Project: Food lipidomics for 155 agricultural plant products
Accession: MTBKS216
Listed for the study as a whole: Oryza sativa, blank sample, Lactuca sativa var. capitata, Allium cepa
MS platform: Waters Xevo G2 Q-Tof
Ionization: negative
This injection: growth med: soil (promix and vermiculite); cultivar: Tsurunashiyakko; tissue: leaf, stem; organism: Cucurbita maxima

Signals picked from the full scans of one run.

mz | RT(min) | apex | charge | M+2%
341.053 | 1.25 | 2.6e2 | - | -
195.808 | 1.26 | 3.2e2 | - | -
197.804 | 1.26 | 7.2e2 | - | -
255.823 | 1.26 | 3.3e2 | - | -
311.173 | 1.27 | 4.5e2 | - | -
253.000 | 1.27 | 2.7e2 | - | -
257.814 | 1.27 | 2.0e2 | - | -
182.923 | 1.27 | 2.5e2 | - | -
137.007 | 1.28 | 3.8e2 | - | -
721.381 | 1.28 | 2.2e2 | - | -
142.885 | 1.28 | 2.0e2 | - | -
320.717 | 1.29 | 7.6e2 | - | -
169.874 | 1.29 | 3.9e2 | - | -
563.319 | 1.29 | 2.5e2 | - | -
256.961 | 1.29 | 2.4e2 | - | -
303.938 | 1.29 | 2.1e2 | - | -
142.876 | 1.29 | 3.8e2 | - | -
141.869 | 1.29 | 3.6e2 | - | -
199.805 | 1.29 | 3.0e2 | - | -
197.812 | 1.29 | 3.7e2 | - | -
206.977 | 1.29 | 2.5e2 | - | -
134.863 | 1.30 | 3.9e2 | - | -
255.825 | 1.30 | 2.8e2 | - | -
182.920 | 1.31 | 3.6e2 | - | -
174.957 | 1.31 | 2.6e2 | - | -
299.866 | 1.31 | 2.2e2 | - | -
260.930 | 1.32 | 2.0e2 | - | -
322.713 | 1.32 | 5.2e2 | - | -
180.925 | 1.32 | 3.8e2 | - | -
223.843 | 1.32 | 2.8e2 | - | -
137.012 | 1.32 | 2.6e2 | - | -
180.903 | 1.33 | 3.1e2 | - | -
691.436 | 1.33 | 2.5e2 | - | -
263.891 | 1.33 | 2.8e2 | - | -
324.718 | 1.33 | 2.0e2 | - | -
134.867 | 1.34 | 4.1e2 | - | -
341.049 | 1.34 | 4.1e2 | - | -
111.017 | 1.34 | 3.5e2 | - | -
669.451 | 1.34 | 5.5e2 | - | -
257.820 | 1.34 | 2.5e2 | - | -
256.957 | 1.35 | 2.1e2 | - | -
132.867 | 1.35 | 5.6e2 | - | -
305.933 | 1.35 | 2.8e2 | - | -
100.932 | 1.36 | 2.1e2 | - | -
169.877 | 1.36 | 2.0e2 | - | -
144.878 | 1.36 | 4.4e2 | - | -
257.815 | 1.36 | 3.2e2 | - | -
136.864 | 1.36 | 2.4e2 | - | -
206.975 | 1.37 | 3.0e2 | - | -
189.859 | 1.37 | 2.8e2 | - | -
255.831 | 1.37 | 4.4e2 | - | -
563.320 | 1.37 | 2.7e2 | - | -
187.864 | 1.38 | 4.6e2 | - | -
399.937 | 1.38 | 2.9e2 | - | -
322.717 | 1.38 | 4.6e2 | - | -
318.722 | 1.38 | 2.9e2 | - | -
320.723 | 1.38 | 2.8e2 | - | -
197.808 | 1.39 | 7.2e2 | - | -
303.928 | 1.39 | 4.3e2 | - | -
143.864 | 1.39 | 3.1e2 | - | -
144.882 | 1.39 | 2.2e2 | - | -
257.819 | 1.40 | 3.2e2 | - | -
199.803 | 1.40 | 2.3e2 | - | -
223.838 | 1.41 | 3.2e2 | - | -
221.841 | 1.41 | 6.6e2 | - | -
421.231 | 1.41 | 4.5e2 | - | -
189.854 | 1.41 | 2.7e2 | - | -
137.011 | 1.41 | 1.9e2 | - | -
143.867 | 1.41 | 1.9e2 | - | -
206.973 | 1.41 | 5.0e2 | - | -
693.449 | 1.41 | 4.3e2 | - | -
141.870 | 1.42 | 3.0e2 | - | -
299.001 | 1.42 | 2.4e2 | - | -
255.822 | 1.42 | 4.6e2 | - | -
169.874 | 1.42 | 2.1e2 | - | -
210.949 | 1.43 | 6.1e2 | - | -
134.862 | 1.43 | 5.0e2 | - | -
293.182 | 1.43 | 4.0e2 | - | -
324.713 | 1.43 | 2.8e2 | - | -
261.895 | 1.43 | 3.6e2 | - | -
303.936 | 1.43 | 2.3e2 | - | -
178.981 | 1.43 | 2.3e2 | - | -
475.269 | 1.44 | 2.2e2 | - | -
100.930 | 1.45 | 3.4e2 | - | -
255.828 | 1.45 | 2.7e2 | - | -
561.319 | 1.46 | 4.4e2 | - | -
106.040 | 1.46 | 3.4e2 | - | -
189.863 | 1.46 | 2.3e2 | - | -
295.224 | 1.46 | 2.2e2 | - | -
261.888 | 1.46 | 4.7e2 | - | -
320.721 | 1.46 | 4.3e2 | - | -
199.805 | 1.46 | 3.4e2 | - | -
671.460 | 1.46 | 3.3e2 | - | -
221.843 | 1.47 | 6.6e2 | - | -
322.714 | 1.47 | 4.6e2 | - | -
577.309 | 1.47 | 2.5e2 | - | -
144.885 | 1.47 | 2.1e2 | - | -
669.436 | 1.47 | 1.9e2 | - | -
277.213 | 1.48 | 5.0e2 | - | -
164.832 | 1.48 | 3.0e2 | - | -
174.957 | 1.48 | 2.4e2 | - | -
143.865 | 1.48 | 2.0e2 | - | -
197.810 | 1.49 | 7.2e2 | - | -
576.306 | 1.49 | 5.6e2 | - | -
199.800 | 1.49 | 4.6e2 | - | -
160.842 | 1.49 | 7.1e2 | - | -
255.825 | 1.49 | 3.6e2 | - | -
551.282 | 1.49 | 5.2e2 | 1 | -
168.983 | 1.49 | 3.4e2 | - | -
178.975 | 1.49 | 3.0e2 | - | -
318.242 | 1.50 | 5.4e2 | - | -
221.845 | 1.51 | 6.4e2 | - | -
550.290 | 1.51 | 4.0e2 | - | -
514.308 | 1.51 | 6.5e2 | - | -
187.866 | 1.51 | 3.3e2 | - | -
137.009 | 1.51 | 2.0e2 | - | -
189.859 | 1.51 | 1.9e2 | - | -
325.182 | 1.52 | 8.0e2 | - | -
144.880 | 1.52 | 3.5e2 | - | -
318.245 | 1.52 | 5.7e2 | - | -
320.714 | 1.52 | 4.0e2 | - | -
551.281 | 1.52 | 2.9e2 | - | -
613.232 | 1.53 | 2.6e2 | - | -
132.869 | 1.53 | 4.4e2 | - | -
134.863 | 1.53 | 2.8e2 | - | -
206.971 | 1.54 | 3.2e2 | - | -
142.880 | 1.54 | 2.6e2 | - | -
189.855 | 1.54 | 2.4e2 | - | -
564.332 | 1.54 | 6.4e2 | - | -
195.811 | 1.54 | 5.8e2 | - | -
670.448 | 1.54 | 4.1e2 | - | -
324.719 | 1.54 | 2.5e2 | - | -
255.819 | 1.54 | 3.8e2 | - | -
180.924 | 1.54 | 2.7e2 | - | -
199.806 | 1.54 | 2.6e2 | - | -
141.867 | 1.54 | 2.5e2 | - | -
187.857 | 1.54 | 2.2e2 | - | -
255.825 | 1.55 | 3.4e2 | - | -
669.455 | 1.55 | 4.1e2 | - | -
109.040 | 1.56 | 6.1e2 | - | -
322.714 | 1.56 | 4.0e2 | - | -
189.862 | 1.56 | 2.5e2 | - | -
261.888 | 1.56 | 6.5e2 | - | -
325.188 | 1.57 | 4.7e2 | - | -
134.867 | 1.57 | 3.3e2 | - | -
549.282 | 1.57 | 4.0e2 | - | -
195.809 | 1.57 | 4.7e2 | - | -
303.943 | 1.57 | 3.8e2 | - | -
141.868 | 1.58 | 2.4e2 | - | -
221.840 | 1.58 | 6.7e2 | - | -
144.878 | 1.58 | 4.8e2 | - | -
102.952 | 1.58 | 4.3e2 | - | -
669.450 | 1.59 | 7.6e2 | - | -
666.069 | 1.59 | 3.0e2 | - | -
162.840 | 1.59 | 5.7e2 | - | -
257.818 | 1.59 | 5.4e2 | - | -
197.806 | 1.59 | 4.9e2 | - | -
299.869 | 1.59 | 2.2e2 | - | -
142.881 | 1.59 | 2.0e2 | - | -
297.871 | 1.59 | 2.4e2 | - | -
564.337 | 1.60 | 7.0e2 | - | -
549.291 | 1.60 | 4.4e2 | - | -
167.882 | 1.60 | 2.0e2 | - | -
670.456 | 1.61 | 3.4e2 | - | -
252.999 | 1.61 | 2.3e2 | - | -
143.869 | 1.61 | 2.0e2 | - | -
476.275 | 1.61 | 6.8e2 | - | -
221.843 | 1.61 | 6.3e2 | - | -
667.056 | 1.62 | 4.8e2 | - | -
136.864 | 1.62 | 3.4e2 | - | -
305.937 | 1.62 | 3.0e2 | - | -
485.277 | 1.62 | 2.2e2 | - | -
257.821 | 1.63 | 2.6e2 | - | -
100.933 | 1.63 | 2.4e2 | - | -
476.284 | 1.63 | 6.0e2 | - | -
132.869 | 1.63 | 3.3e2 | - | -
195.809 | 1.64 | 4.4e2 | - | -
671.460 | 1.64 | 3.8e2 | - | -
691.432 | 1.64 | 2.1e2 | - | -
322.714 | 1.64 | 5.6e2 | - | -
180.923 | 1.64 | 3.2e2 | - | -
134.866 | 1.64 | 2.6e2 | - | -
261.897 | 1.65 | 3.1e2 | - | -
695.469 | 1.65 | 1.9e2 | - | -
187.862 | 1.66 | 4.2e2 | - | -
182.833 | 1.66 | 2.0e2 | - | -
189.858 | 1.66 | 3.6e2 | - | -
107.022 | 1.66 | 2.8e2 | - | -
252.998 | 1.67 | 2.6e2 | - | -
261.893 | 1.67 | 2.3e2 | - | -
141.870 | 1.67 | 4.4e2 | - | -
221.842 | 1.67 | 7.6e2 | - | -
324.704 | 1.67 | 3.1e2 | - | -
521.322 | 1.67 | 2.9e2 | - | -
322.720 | 1.69 | 4.7e2 | - | -
483.274 | 1.69 | 2.4e2 | - | -
143.866 | 1.69 | 2.1e2 | - | -
210.949 | 1.69 | 3.2e2 | - | -
144.880 | 1.69 | 2.2e2 | - | -
125.870 | 1.70 | 2.2e2 | - | -
189.860 | 1.71 | 4.8e2 | - | -
263.891 | 1.71 | 3.5e2 | - | -
137.010 | 1.71 | 2.0e2 | - | -
477.288 | 1.72 | 2.7e2 | - | -
142.882 | 1.72 | 3.0e2 | - | -
132.869 | 1.72 | 2.4e2 | - | -
182.921 | 1.72 | 2.3e2 | - | -
297.873 | 1.72 | 3.3e2 | - | -
221.841 | 1.73 | 6.8e2 | - | -
564.339 | 1.73 | 3.9e2 | - | -
313.961 | 1.73 | 2.1e2 | - | -
381.234 | 1.74 | 2.1e2 | - | -
180.924 | 1.75 | 2.9e2 | - | -
197.807 | 1.75 | 6.5e2 | - | -
162.840 | 1.75 | 5.7e2 | - | -
257.821 | 1.75 | 4.5e2 | - | -
669.446 | 1.75 | 4.2e2 | - | -
210.950 | 1.75 | 3.9e2 | - | -
199.804 | 1.75 | 3.2e2 | - | -
141.871 | 1.76 | 3.1e2 | - | -
206.974 | 1.76 | 2.4e2 | - | -
597.316 | 1.79 | 5.8e2 | - | -
581.319 | 1.79 | 4.8e2 | - | -
255.822 | 1.79 | 3.8e2 | - | -
187.857 | 1.79 | 3.3e2 | - | -
195.808 | 1.80 | 5.1e2 | - | -
362.013 | 1.80 | 3.1e2 | - | -
482.278 | 1.80 | 2.8e2 | - | -
141.866 | 1.82 | 3.9e2 | - | -
189.862 | 1.84 | 3.6e2 | - | -
221.846 | 1.85 | 5.5e2 | - | -
669.445 | 1.85 | 7.4e2 | - | -
195.812 | 1.85 | 5.2e2 | - | -
210.951 | 1.85 | 4.5e2 | - | -
143.866 | 1.86 | 3.1e2 | - | -
137.012 | 1.86 | 3.0e2 | - | -
123.058 | 1.86 | 1.9e2 | - | -
169.874 | 1.86 | 3.4e2 | - | -
670.454 | 1.86 | 2.3e2 | - | -
141.867 | 1.86 | 2.3e2 | - | -
180.920 | 1.86 | 2.1e2 | - | -
106.039 | 1.87 | 5.9e2 | - | -
671.471 | 1.87 | 3.6e2 | - | -
318.719 | 1.88 | 3.0e2 | - | -
102.951 | 1.88 | 2.2e2 | - | -
318.711 | 1.88 | 4.1e2 | - | -
257.817 | 1.89 | 4.1e2 | - | -
132.868 | 1.90 | 5.1e2 | - | -
142.883 | 1.90 | 3.0e2 | - | -
109.041 | 1.90 | 6.8e2 | - | -
144.882 | 1.90 | 4.1e2 | - | -
195.807 | 1.91 | 3.2e2 | - | -
141.871 | 1.91 | 2.3e2 | - | -
221.844 | 1.91 | 6.0e2 | - | -
137.005 | 1.92 | 4.4e2 | - | -
195.811 | 1.92 | 7.6e2 | - | -
100.932 | 1.93 | 2.6e2 | - | -
322.712 | 1.93 | 3.8e2 | - | -
106.043 | 1.93 | 2.8e2 | - | -
566.345 | 1.93 | 2.7e2 | - | -
669.452 | 1.94 | 5.6e2 | - | -
255.822 | 1.94 | 4.2e2 | - | -
210.952 | 1.94 | 2.1e2 | - | -
146.965 | 1.94 | 2.2e2 | - | -
160.844 | 1.95 | 8.0e2 | - | -
478.120 | 1.95 | 4.7e2 | - | -
134.864 | 1.95 | 2.3e2 | - | -
485.285 | 1.95 | 4.3e2 | - | -
164.840 | 1.95 | 2.7e2 | - | -
693.442 | 1.95 | 2.2e2 | - | -
162.840 | 1.96 | 5.9e2 | - | -
158.977 | 1.96 | 2.8e2 | - | -
187.860 | 1.97 | 3.5e2 | - | -
252.996 | 1.97 | 3.2e2 | - | -
164.835 | 1.97 | 2.8e2 | - | -
144.884 | 1.97 | 2.7e2 | - | -
514.099 | 1.98 | 4.0e2 | - | -
671.455 | 1.98 | 3.4e2 | - | -
106.041 | 1.98 | 3.0e2 | - | -
512.094 | 1.98 | 4.7e2 | - | -
671.477 | 1.99 | 4.2e2 | - | -
182.923 | 1.99 | 2.0e2 | - | -
141.869 | 1.99 | 2.9e2 | - | -
199.803 | 1.99 | 2.2e2 | - | -
162.844 | 2.00 | 4.5e2 | - | -
142.879 | 2.01 | 2.5e2 | - | -
670.457 | 2.01 | 2.1e2 | - | -
476.132 | 2.01 | 3.2e2 | - | -
187.858 | 2.02 | 3.9e2 | - | -
252.994 | 2.02 | 3.9e2 | - | -
347.282 | 2.03 | 2.2e2 | - | -
199.806 | 2.03 | 4.9e2 | - | -
346.275 | 2.04 | 5.7e2 | - | -
297.869 | 2.04 | 3.6e2 | - | -
322.715 | 2.05 | 6.8e2 | - | -
160.844 | 2.05 | 3.3e2 | - | -
255.824 | 2.06 | 3.5e2 | - | -
137.007 | 2.06 | 2.1e2 | - | -
123.056 | 2.06 | 2.0e2 | - | -
320.718 | 2.07 | 5.8e2 | - | -
655.206 | 2.07 | 5.6e2 | - | -
692.437 | 2.07 | 2.0e2 | - | -
197.811 | 2.07 | 7.4e2 | - | -
162.841 | 2.08 | 5.8e2 | - | -
657.211 | 2.08 | 2.3e2 | - | -
174.957 | 2.08 | 2.0e2 | - | -
671.477 | 2.08 | 2.7e2 | - | -
100.934 | 2.09 | 4.5e2 | - | -
322.713 | 2.09 | 4.5e2 | - | -
137.011 | 2.09 | 3.4e2 | - | -
691.436 | 2.09 | 2.6e2 | - | -
160.842 | 2.09 | 6.6e2 | - | -
107.026 | 2.09 | 4.1e2 | - | -
144.885 | 2.09 | 2.0e2 | - | -
341.043 | 2.10 | 3.0e2 | - | -
109.043 | 2.10 | 5.9e2 | - | -
257.820 | 2.10 | 5.6e2 | - | -
842.486 | 2.10 | 2.1e2 | - | -
674.402 | 2.10 | 4.5e2 | - | -
656.384 | 2.10 | 2.5e2 | - | -
261.892 | 2.11 | 4.0e2 | - | -
134.863 | 2.11 | 3.0e2 | - | -
867.516 | 2.11 | 2.6e2 | 1 | -
141.869 | 2.11 | 2.5e2 | - | -
768.455 | 2.11 | 4.9e2 | - | -
263.893 | 2.12 | 4.2e2 | - | -
162.835 | 2.12 | 4.1e2 | - | -
821.501 | 2.12 | 2.0e2 | - | -
187.865 | 2.13 | 2.0e2 | - | -
669.458 | 2.14 | 5.1e2 | - | -
551.354 | 2.15 | 3.5e2 | - | -
134.868 | 2.15 | 2.9e2 | - | -
600.337 | 2.16 | 7.1e2 | - | -
627.371 | 2.17 | 5.0e2 | 1 | -
563.348 | 2.17 | 2.4e2 | - | -
693.461 | 2.18 | 3.1e2 | - | -
662.337 | 2.20 | 5.5e2 | - | -
601.354 | 2.20 | 5.4e2 | - | -
322.717 | 2.21 | 3.1e2 | - | -
255.824 | 2.21 | 4.5e2 | - | -
485.277 | 2.21 | 4.4e2 | - | -
142.882 | 2.21 | 3.0e2 | - | -
261.891 | 2.22 | 2.5e2 | - | -
144.876 | 2.22 | 4.2e2 | - | -
671.471 | 2.22 | 3.1e2 | - | -
132.868 | 2.22 | 2.6e2 | - | -
106.041 | 2.22 | 2.3e2 | - | -
146.877 | 2.23 | 4.4e2 | - | -
271.230 | 2.24 | 6.0e2 | - | -
199.807 | 2.24 | 4.6e2 | - | -
144.881 | 2.24 | 3.5e2 | - | -
612.375 | 2.24 | 2.9e2 | - | -
189.858 | 2.24 | 2.4e2 | - | -
180.924 | 2.24 | 2.0e2 | - | -
485.291 | 2.25 | 2.2e2 | - | -
220.847 | 2.25 | 3.9e2 | - | -
493.288 | 2.26 | 4.4e2 | - | -
478.143 | 2.26 | 4.1e2 | - | -
399.273 | 2.26 | 2.1e2 | - | -
478.134 | 2.26 | 3.1e2 | - | -
516.110 | 2.26 | 2.8e2 | - | -
600.338 | 2.26 | 1.9e2 | - | -
144.883 | 2.27 | 3.4e2 | - | -
164.839 | 2.27 | 2.3e2 | - | -
169.874 | 2.27 | 2.1e2 | - | -
257.822 | 2.28 | 3.1e2 | - | -
187.860 | 2.28 | 2.8e2 | - | -
693.451 | 2.29 | 2.8e2 | - | -
162.840 | 2.29 | 4.1e2 | - | -
257.820 | 2.29 | 5.6e2 | - | -
662.346 | 2.29 | 2.4e2 | - | -
322.721 | 2.30 | 3.8e2 | - | -
142.886 | 2.30 | 2.7e2 | - | -
107.025 | 2.30 | 2.2e2 | - | -
132.871 | 2.30 | 3.9e2 | - | -
255.820 | 2.31 | 6.4e2 | - | -
261.892 | 2.31 | 4.2e2 | - | -
697.481 | 2.31 | 2.4e2 | - | -
141.868 | 2.31 | 2.2e2 | - | -
261.895 | 2.31 | 3.7e2 | - | -
123.058 | 2.31 | 2.4e2 | - | -
210.949 | 2.32 | 4.7e2 | - | -
162.845 | 2.32 | 3.8e2 | - | -
199.804 | 2.32 | 3.6e2 | - | -
324.712 | 2.32 | 2.1e2 | - | -
399.309 | 2.32 | 3.9e2 | - | -
134.865 | 2.32 | 2.7e2 | - | -
697.467 | 2.33 | 2.9e2 | - | -
137.009 | 2.33 | 2.4e2 | - | -
158.976 | 2.34 | 3.0e2 | - | -
754.439 | 2.35 | 5.9e2 | - | -
671.455 | 2.35 | 4.1e2 | - | -
425.144 | 2.35 | 2.2e2 | - | -
691.440 | 2.36 | 3.4e2 | - | -
223.843 | 2.36 | 2.2e2 | - | -
498.072 | 2.37 | 7.5e2 | - | -
255.827 | 2.37 | 4.6e2 | - | -
403.094 | 2.37 | 4.2e2 | - | -
500.069 | 2.37 | 3.6e2 | - | -
639.387 | 2.37 | 3.2e2 | - | -
